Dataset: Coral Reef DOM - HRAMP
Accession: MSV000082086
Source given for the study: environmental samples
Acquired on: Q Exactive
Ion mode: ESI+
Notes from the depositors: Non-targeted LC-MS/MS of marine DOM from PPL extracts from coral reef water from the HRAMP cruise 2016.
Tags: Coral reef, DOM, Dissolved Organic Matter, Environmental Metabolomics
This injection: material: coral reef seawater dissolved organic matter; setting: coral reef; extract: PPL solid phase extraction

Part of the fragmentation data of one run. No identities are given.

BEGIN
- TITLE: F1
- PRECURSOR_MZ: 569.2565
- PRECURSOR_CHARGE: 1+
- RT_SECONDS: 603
91.926,9; 107.085,6; 111.044,8
183.062,8; 198.833,6; 237.754,7
275.954,6; 369.151,54; 409.183,25
449.433,7; 569.250,100
END

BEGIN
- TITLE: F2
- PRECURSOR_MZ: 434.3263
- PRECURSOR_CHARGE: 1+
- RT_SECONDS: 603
93.070,3; 112.112,100; 177.127,3
398.306,6; 416.317,26; 434.327,73
END

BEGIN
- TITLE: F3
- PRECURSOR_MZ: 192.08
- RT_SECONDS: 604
91.054,3; 100.076,9; 105.070,4
119.049,100; 128.019,5; 133.065,31
146.060,2; 163.045,18; 165.064,4
END

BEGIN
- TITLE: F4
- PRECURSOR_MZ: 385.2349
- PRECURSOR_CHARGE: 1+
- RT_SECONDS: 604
145.101,4; 149.097,4; 159.117,4
219.139,3; 296.292,4; 325.213,95
343.132,15; 344.135,100; 367.225,4
385.237,80
END

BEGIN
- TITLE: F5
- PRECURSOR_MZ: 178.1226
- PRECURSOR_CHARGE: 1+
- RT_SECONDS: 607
88.022,1; 91.054,12; 119.049,42
178.123,100
END

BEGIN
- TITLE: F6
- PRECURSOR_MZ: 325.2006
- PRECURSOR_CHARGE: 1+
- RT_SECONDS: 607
81.070,10; 95.086,9; 107.086,5
109.101,10; 111.080,6; 119.085,6
121.101,5; 131.086,6; 131.106,11
133.100,6; 157.088,6; 191.106,8
209.117,100; 237.112,98; 269.138,28
293.175,18; 307.227,10; 325.202,12
END

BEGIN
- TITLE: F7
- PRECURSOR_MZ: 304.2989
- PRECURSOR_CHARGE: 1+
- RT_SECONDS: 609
91.054,40; 130.065,2; 131.069,2
212.238,22; 304.299,100
END

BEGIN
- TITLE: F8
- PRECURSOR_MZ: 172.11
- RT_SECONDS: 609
89.071,3; 90.074,4; 130.061,100
148.977,4; 157.088,13; 172.112,92
END

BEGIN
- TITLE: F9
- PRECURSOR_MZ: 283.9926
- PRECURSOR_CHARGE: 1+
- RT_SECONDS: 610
85.101,6; 86.105,2; 119.086,2
121.101,2; 133.101,2; 157.089,29
159.117,2; 175.148,4; 199.148,2
217.159,8; 242.284,13; 243.135,2
243.288,100; 249.186,2; 283.994,4
END

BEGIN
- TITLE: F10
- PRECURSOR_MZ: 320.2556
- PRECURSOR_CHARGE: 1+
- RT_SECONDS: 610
105.070,2; 184.889,14; 247.134,2
276.695,2; 320.257,100
END

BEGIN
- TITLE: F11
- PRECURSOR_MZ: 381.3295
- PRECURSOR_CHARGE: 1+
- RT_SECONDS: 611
95.085,1; 107.085,1; 113.016,1
127.076,1; 129.048,13; 131.027,3
139.112,1; 145.043,16; 179.104,2
306.996,1; 347.288,3; 363.319,7
365.299,4; 381.330,100
END

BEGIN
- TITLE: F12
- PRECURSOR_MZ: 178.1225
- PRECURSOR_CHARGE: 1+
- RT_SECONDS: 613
91.054,13; 119.049,42; 178.123,100
END
